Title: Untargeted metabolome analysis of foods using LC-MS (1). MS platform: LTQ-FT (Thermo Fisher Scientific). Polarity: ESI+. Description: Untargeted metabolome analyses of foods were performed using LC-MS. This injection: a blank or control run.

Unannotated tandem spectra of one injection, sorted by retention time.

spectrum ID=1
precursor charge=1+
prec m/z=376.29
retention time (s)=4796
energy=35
#ProductMz	rel. int.
135.29	29
156.74	13
163.83	17
169.06	7
233.18	5
252.78	10
265.21	5
270.23	9
309.43	8
324.83	5
326.69	6
327.30	19
341.34	69
358.87	100

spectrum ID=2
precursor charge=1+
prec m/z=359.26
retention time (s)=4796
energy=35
#ProductMz	rel. int.
117.01	6
145.28	6
147.14	7
159.24	12
160.91	7
163.25	9
171.12	6
213.29	7
232.95	7
235.01	9
247.38	7
251.27	17
252.20	23
265.38	7
275.22	12
283.10	16
289.11	26
293.16	17
311.26	11
324.80	6
342.21	100
342.95	20

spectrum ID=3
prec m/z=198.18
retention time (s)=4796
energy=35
#ProductMz	rel. int.
68.90	38
71.13	11
71.99	14
78.81	16
81.07	23
82.86	100
92.88	24
94.86	24
96.07	19
97.00	62
107.13	70
108.98	27
111.15	24
114.02	32
121.05	61
125.12	29
128.00	28
137.26	14
140.30	11
163.21	20
177.14	29
180.24	17

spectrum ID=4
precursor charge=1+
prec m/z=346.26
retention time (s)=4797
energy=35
#ProductMz	rel. int.
165.03	16
177.11	16
191.18	26
199.14	46
203.19	13
210.99	28
227.22	31
235.25	20
241.30	42
253.10	55
261.46	13
262.24	12
265.03	18
275.34	31
293.14	48
297.39	23
309.77	22
310.72	32
315.01	11
327.67	46
328.31	100
329.21	67

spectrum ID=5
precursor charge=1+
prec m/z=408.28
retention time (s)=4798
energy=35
#ProductMz	rel. int.
124.89	23
172.97	54
175.20	34
181.13	14
197.18	9
201.14	10
210.19	43
225.26	66
243.44	7
265.09	28
271.10	61
307.24	15
311.28	16
313.16	15
319.37	21
323.28	84
339.75	10
341.12	28
359.36	100
373.07	44
377.53	7
390.58	45

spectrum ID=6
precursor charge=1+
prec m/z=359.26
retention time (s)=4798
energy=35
#ProductMz	rel. int.
135.03	6
161.30	6
169.16	6
183.13	6
199.46	6
203.28	7
208.86	6
235.27	7
251.96	22
257.16	11
260.07	8
266.40	6
270.17	4
271.29	4
275.13	8
293.29	13
310.85	7
329.05	13
342.17	100
343.10	19

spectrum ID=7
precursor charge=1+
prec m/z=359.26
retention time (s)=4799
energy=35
#ProductMz	rel. int.
247.22	8
251.25	12
265.28	9
323.19	4
341.32	100

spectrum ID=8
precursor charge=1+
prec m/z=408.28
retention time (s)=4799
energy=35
#ProductMz	rel. int.
133.18	30
213.14	14
225.01	21
227.04	12
253.04	29
257.24	13
265.18	26
271.38	15
273.11	19
285.30	12
286.73	15
295.28	29
299.26	36
323.24	98
329.23	11
341.15	100
355.53	16
359.20	20
372.96	42
373.57	22
390.17	30
391.00	71

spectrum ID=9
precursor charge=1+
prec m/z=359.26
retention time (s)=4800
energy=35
#ProductMz	rel. int.
116.04	10
144.85	8
164.97	6
169.18	9
175.24	10
179.14	11
192.35	6
214.87	4
221.13	4
239.24	14
241.29	5
252.09	10
265.30	25
285.70	15
311.07	25
312.46	4
316.32	5
324.79	11
329.24	16
340.93	10
342.33	100
343.37	5

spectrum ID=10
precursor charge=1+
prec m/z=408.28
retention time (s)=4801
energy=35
#ProductMz	rel. int.
147.22	12
213.32	9
241.04	10
247.25	10
248.95	9
259.23	9
265.08	17
271.00	27
281.25	8
283.12	19
319.34	13
323.18	20
341.33	25
354.27	11
355.35	20
357.36	11
359.11	23
361.95	12
372.87	20
380.40	12
390.24	100
390.89	29

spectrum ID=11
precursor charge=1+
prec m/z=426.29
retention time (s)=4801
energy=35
#ProductMz	rel. int.
265.41	17
357.37	39
359.59	70
390.95	37
408.37	100

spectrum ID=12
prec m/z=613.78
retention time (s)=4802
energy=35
#ProductMz	rel. int.
321.23	17
337.00	20
353.55	19
371.50	11
379.34	17
383.17	22
399.49	23
437.49	9
441.43	14
496.78	17
522.43	12
523.32	19
525.21	15
532.99	39
551.65	14
568.48	10
571.97	14
573.89	9
577.22	20
595.83	100
596.60	65
606.11	16

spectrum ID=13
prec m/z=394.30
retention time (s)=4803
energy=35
#ProductMz	rel. int.
227.35	36
228.95	16
258.45	46
291.16	22
309.77	65
324.23	23
330.88	34
341.26	100
376.04	47
377.61	57
378.82	23

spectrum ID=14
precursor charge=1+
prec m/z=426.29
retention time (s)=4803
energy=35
#ProductMz	rel. int.
127.21	5
175.03	5
281.13	4
309.26	8
341.13	5
344.89	5
377.39	27
382.23	13
383.17	4
408.18	100
408.95	12
411.58	9

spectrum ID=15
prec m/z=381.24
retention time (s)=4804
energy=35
#ProductMz	rel. int.
251.31	4
287.39	12
295.47	4
303.22	5
337.53	4
363.22	100
364.41	15
372.26	20

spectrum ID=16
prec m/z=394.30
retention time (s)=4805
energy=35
#ProductMz	rel. int.
170.75	14
182.12	11
229.21	58
247.28	28
278.95	31
300.28	32
334.03	29
341.62	64
344.06	23
376.20	100
377.55	73

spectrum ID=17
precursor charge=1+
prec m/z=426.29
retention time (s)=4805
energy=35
#ProductMz	rel. int.
171.01	6
244.24	31
273.19	6
284.26	29
326.45	9
362.16	28
390.49	38
395.17	89
408.24	100
409.30	30
417.64	29

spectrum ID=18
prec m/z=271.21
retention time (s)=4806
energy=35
#ProductMz	rel. int.
142.92	8
157.10	9
170.81	5
253.10	100

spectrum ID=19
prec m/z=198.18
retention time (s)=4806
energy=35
#ProductMz	rel. int.
66.94	8
68.93	32
70.95	15
80.96	46
82.99	100
94.99	15
96.80	43
100.01	17
104.91	10
106.94	24
110.96	14
114.11	15
120.84	50
124.04	15
124.96	30
135.01	16
138.27	15
156.85	14
163.29	14
177.78	11
180.03	22
181.10	13

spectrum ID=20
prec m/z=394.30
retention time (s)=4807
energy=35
#ProductMz	rel. int.
151.06	15
172.96	10
192.05	21
198.89	26
237.99	4
270.18	9
271.34	24
278.12	4
327.23	6
334.25	41
341.41	71
344.68	31
348.95	11
350.78	5
353.08	23
356.46	28
359.08	50
362.49	11
375.32	17
376.40	35
377.55	100

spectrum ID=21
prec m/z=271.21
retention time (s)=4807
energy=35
#ProductMz	rel. int.
129.09	7
142.97	5
157.06	7
171.05	10
235.11	4
253.15	100

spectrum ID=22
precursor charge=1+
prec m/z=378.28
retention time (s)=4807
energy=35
#ProductMz	rel. int.
119.36	33
121.32	25
136.98	19
141.24	37
150.81	17
154.91	28
167.27	16
177.11	19
185.39	17
189.15	22
201.14	17
241.20	16
265.34	14
289.29	17
295.30	28
318.11	22
332.29	16
343.00	55
360.33	100
361.10	91
369.42	63
378.04	35

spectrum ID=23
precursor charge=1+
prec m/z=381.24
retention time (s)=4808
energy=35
#ProductMz	rel. int.
267.28	6
311.04	5
325.13	4
335.39	5
337.15	4
362.71	7
363.37	100
364.52	8

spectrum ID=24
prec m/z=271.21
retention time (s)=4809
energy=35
#ProductMz	rel. int.
129.00	5
155.00	6
193.15	5
235.29	6
253.09	100

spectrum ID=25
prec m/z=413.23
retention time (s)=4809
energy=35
#ProductMz	rel. int.
135.90	8
171.35	8
184.06	16
187.00	14
191.73	30
228.04	22
229.29	4
240.07	9
241.29	5
255.12	4
262.22	8
278.91	8
291.42	10
298.26	27
317.31	11
319.20	5
321.52	11
364.14	10
377.23	8
394.40	8
395.40	100
396.23	7

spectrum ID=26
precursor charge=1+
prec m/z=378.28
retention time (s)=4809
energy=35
#ProductMz	rel. int.
110.87	13
137.14	10
144.91	9
147.21	9
153.04	8
164.96	16
209.00	6
210.15	12
216.23	12
225.48	6
325.56	5
330.37	17
332.11	10
334.54	5
342.72	23
360.47	100
361.20	61
369.40	16

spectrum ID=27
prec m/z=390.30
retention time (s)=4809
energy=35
#ProductMz	rel. int.
129.99	5
197.20	5
238.25	6
309.51	11
323.22	8
341.26	100
355.26	14
358.94	10
362.76	4
373.15	6

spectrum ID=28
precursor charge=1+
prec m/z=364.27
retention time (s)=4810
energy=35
#ProductMz	rel. int.
107.02	9
121.12	13
133.05	20
148.90	12
156.73	18
161.30	10
177.01	9
187.10	10
195.33	13
203.07	8
217.20	10
219.32	21
225.08	13
241.06	19
250.06	11
275.41	10
295.48	11
320.99	9
327.55	10
328.96	18
346.14	100
347.20	14

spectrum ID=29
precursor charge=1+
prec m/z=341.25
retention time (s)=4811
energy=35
#ProductMz	rel. int.
307.27	5
325.32	100

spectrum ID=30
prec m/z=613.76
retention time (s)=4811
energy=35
#ProductMz	rel. int.
348.94	17
404.00	50
439.38	21
469.17	16
477.20	25
499.31	74
508.56	26
554.44	48
577.65	19
595.78	100
596.41	92

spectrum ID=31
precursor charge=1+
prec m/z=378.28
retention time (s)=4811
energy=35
#ProductMz	rel. int.
108.86	11
131.67	6
141.15	21
151.11	17
153.09	15
163.07	9
187.04	16
202.98	17
215.99	7
223.13	39
229.10	19
233.27	10
235.91	14
237.31	21
280.12	17
322.15	16
325.47	15
329.03	15
342.60	35
360.93	100
378.35	8

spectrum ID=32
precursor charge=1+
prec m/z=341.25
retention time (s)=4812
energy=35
#ProductMz	rel. int.
323.29	100

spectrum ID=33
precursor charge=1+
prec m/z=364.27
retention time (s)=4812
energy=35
#ProductMz	rel. int.
112.96	11
118.93	10
138.91	19
152.98	12
156.05	8
159.21	21
160.99	22
165.05	15
173.08	11
217.35	22
219.23	8
246.24	11
251.19	9
274.99	8
291.75	11
295.53	9
315.10	13
332.77	15
337.45	14
346.02	100
347.29	46
352.31	12

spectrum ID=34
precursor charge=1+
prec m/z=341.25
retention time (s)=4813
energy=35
#ProductMz	rel. int.
307.26	6
325.23	100

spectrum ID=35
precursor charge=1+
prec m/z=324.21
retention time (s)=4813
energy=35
#ProductMz	rel. int.
268.13	100

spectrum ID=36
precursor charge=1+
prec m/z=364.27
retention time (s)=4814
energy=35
#ProductMz	rel. int.
106.00	25
113.05	42
121.32	28
139.02	41
146.71	33
149.39	37
165.14	27
175.32	37
183.06	31
185.10	40
189.04	33
190.86	25
211.34	34
227.37	43
235.36	71
314.33	80
319.16	97
322.97	32
326.35	25
328.54	40
346.03	100
347.10	97

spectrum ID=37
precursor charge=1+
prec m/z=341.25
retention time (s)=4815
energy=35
#ProductMz	rel. int.
307.34	7
325.25	100

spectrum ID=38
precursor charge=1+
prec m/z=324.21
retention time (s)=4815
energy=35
#ProductMz	rel. int.
268.13	100

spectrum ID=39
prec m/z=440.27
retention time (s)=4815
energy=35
#ProductMz	rel. int.
193.20	5
194.94	7
223.22	12
235.34	13
263.14	5
279.53	13
299.52	17
365.99	14
376.52	12
378.77	5
381.82	47
387.00	7
393.45	5
394.47	16
395.45	7
399.63	16
404.53	10
405.42	13
409.53	10
422.07	100
423.36	8
432.04	16

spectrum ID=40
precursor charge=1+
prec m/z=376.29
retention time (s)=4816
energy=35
#ProductMz	rel. int.
110.76	5
164.97	4
171.10	5
174.68	5
196.01	5
255.45	6
272.26	4
274.22	4
297.30	11
313.15	7
322.31	9
326.93	22
330.40	5
334.87	4
341.26	100
358.30	17
358.97	33

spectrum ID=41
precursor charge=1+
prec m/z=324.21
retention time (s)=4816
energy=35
#ProductMz	rel. int.
268.14	100

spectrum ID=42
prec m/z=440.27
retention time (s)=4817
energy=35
#ProductMz	rel. int.
145.18	15
163.29	11
175.12	17
187.23	22
193.46	18
203.95	10
243.03	14
247.05	15
263.28	16
313.77	17
323.33	16
346.44	21
353.38	50
372.01	12
380.19	17
394.23	11
396.46	14
399.26	21
404.94	12
421.55	100
422.36	20
423.17	59

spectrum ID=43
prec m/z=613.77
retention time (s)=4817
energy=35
#ProductMz	rel. int.
280.21	27
289.30	15
310.83	28
312.88	21
341.06	13
349.18	53
367.28	37
381.48	44
383.65	24
499.52	48
515.24	10
553.98	14
565.10	46
578.20	93
596.29	100

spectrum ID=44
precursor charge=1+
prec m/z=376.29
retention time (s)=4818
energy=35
#ProductMz	rel. int.
164.69	10
167.14	6
177.06	6
182.91	5
213.95	6
265.21	10
277.60	8
285.00	11
287.65	5
291.17	11
318.38	15
320.41	11
327.19	33
331.37	5
335.20	18
341.29	100
344.98	5
347.84	8
358.79	90
359.61	18

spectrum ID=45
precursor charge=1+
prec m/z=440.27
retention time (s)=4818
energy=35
#ProductMz	rel. int.
184.70	11
274.12	28
353.07	6
356.64	13
386.69	12
394.14	15
405.20	24
422.02	100
422.71	59
430.35	32

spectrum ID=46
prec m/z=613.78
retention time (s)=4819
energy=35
#ProductMz	rel. int.
283.50	66
313.42	17
314.07	29
340.23	52
369.25	11
555.46	37
567.08	18
568.25	15
590.12	72
595.76	100
613.83	42

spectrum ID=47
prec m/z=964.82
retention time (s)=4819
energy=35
#ProductMz	rel. int.
333.45	100
358.97	41
393.34	41
945.71	50

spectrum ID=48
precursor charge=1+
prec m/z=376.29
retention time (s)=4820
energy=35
#ProductMz	rel. int.
119.05	4
135.08	11
238.26	4
242.52	9
248.88	4
250.24	6
273.44	6
298.51	5
309.50	5
341.18	100
344.92	27
346.06	12
357.44	17
358.30	26
359.19	60

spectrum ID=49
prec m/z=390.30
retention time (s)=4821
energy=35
#ProductMz	rel. int.
341.25	100
359.14	12

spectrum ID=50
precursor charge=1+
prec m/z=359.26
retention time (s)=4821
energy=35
#ProductMz	rel. int.
165.07	12
171.35	13
178.93	7
193.10	7
199.05	7
207.11	7
225.05	9
235.10	13
239.32	6
251.21	17
252.57	8
263.55	7
275.26	20
293.28	8
307.06	6
310.90	24
312.41	10
324.25	7
329.28	10
342.04	100
343.00	32
351.40	13

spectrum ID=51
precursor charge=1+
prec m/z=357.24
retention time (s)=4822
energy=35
#ProductMz	rel. int.
251.23	22
265.23	10
341.22	100

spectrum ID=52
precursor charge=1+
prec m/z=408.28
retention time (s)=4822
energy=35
#ProductMz	rel. int.
123.86	9
221.36	9
226.86	10
239.82	14
253.12	10
281.31	14
285.32	22
287.19	12
323.46	28
327.45	13
334.67	14
337.10	15
341.24	69
342.05	11
347.41	26
359.14	9
366.74	30
372.80	37
375.99	19
386.12	16
390.40	100
391.54	14

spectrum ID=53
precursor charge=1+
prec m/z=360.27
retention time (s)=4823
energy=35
#ProductMz	rel. int.
151.02	5
179.03	5
188.08	8
189.88	4
207.19	6
212.95	5
249.23	6
251.33	4
252.14	6
265.28	4
266.44	10
268.95	4
275.12	17
293.23	10
307.28	16
311.18	21
324.09	5
325.21	10
329.02	13
342.24	100
343.16	23

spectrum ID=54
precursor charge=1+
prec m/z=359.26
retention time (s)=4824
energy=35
#ProductMz	rel. int.
251.31	8
265.22	9
341.27	100

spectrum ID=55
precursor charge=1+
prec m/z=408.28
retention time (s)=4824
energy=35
#ProductMz	rel. int.
173.22	44
191.03	45
201.25	15
213.31	22
255.36	59
256.77	32
259.28	33
280.17	18
323.64	12
341.25	100
343.25	24
350.48	17
359.26	44
373.09	58
390.98	43

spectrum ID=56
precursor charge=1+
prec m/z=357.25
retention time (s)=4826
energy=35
#ProductMz	rel. int.
251.18	12
265.18	8
323.26	4
341.26	100

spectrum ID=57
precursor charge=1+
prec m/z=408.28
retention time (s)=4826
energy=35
#ProductMz	rel. int.
122.95	14
147.13	7
187.18	9
197.30	27
209.24	23
213.13	9
271.03	63
273.10	30
287.20	15
323.28	9
341.46	24
355.06	20
366.10	17
373.25	31
390.32	100
391.08	73

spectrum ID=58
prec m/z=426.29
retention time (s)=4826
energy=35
#ProductMz	rel. int.
122.93	4
134.70	4
228.08	5
236.97	6
279.42	11
314.41	15
319.15	7
332.27	5
334.12	5
335.46	5
339.41	6
340.37	8
355.19	10
367.20	4
367.97	9
385.15	6
390.62	7
395.23	10
408.13	100
409.23	8
411.07	7

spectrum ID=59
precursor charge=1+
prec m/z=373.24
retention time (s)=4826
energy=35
#ProductMz	rel. int.
139.91	9
169.16	6
172.91	9
175.10	11
187.13	37
200.74	15
250.33	29
265.20	26
279.62	8
281.27	8
283.03	9
287.41	5
313.29	7
324.33	19
328.29	22
337.49	19
354.15	12
355.32	100

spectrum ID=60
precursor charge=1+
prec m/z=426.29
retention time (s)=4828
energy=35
#ProductMz	rel. int.
129.02	16
171.10	44
223.98	40
245.09	21
291.23	11
301.33	13
325.22	8
327.17	26
339.19	48
363.21	45
365.21	35
366.37	15
391.28	45
394.92	24
408.25	100
409.47	23

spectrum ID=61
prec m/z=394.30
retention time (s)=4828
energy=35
#ProductMz	rel. int.
160.91	13
195.08	31
211.95	46
215.16	19
237.11	41
257.36	45
271.17	22
292.34	18
323.53	71
333.31	22
334.30	15
341.42	63
347.92	21
356.95	13
359.40	27
365.18	26
376.05	75
377.48	100

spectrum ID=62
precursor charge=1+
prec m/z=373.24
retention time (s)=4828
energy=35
#ProductMz	rel. int.
125.06	8
140.59	5
161.10	9
176.16	6
182.86	9
203.18	7
213.10	6
214.75	5
228.72	6
265.34	21
267.60	9
279.32	26
281.32	16
283.25	6
289.44	11
293.30	12
309.01	6
311.58	19
327.48	12
332.27	8
337.99	5
355.25	100

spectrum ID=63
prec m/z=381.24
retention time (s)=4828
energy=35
#ProductMz	rel. int.
213.17	12
280.23	6
287.03	15
340.05	7
363.30	100
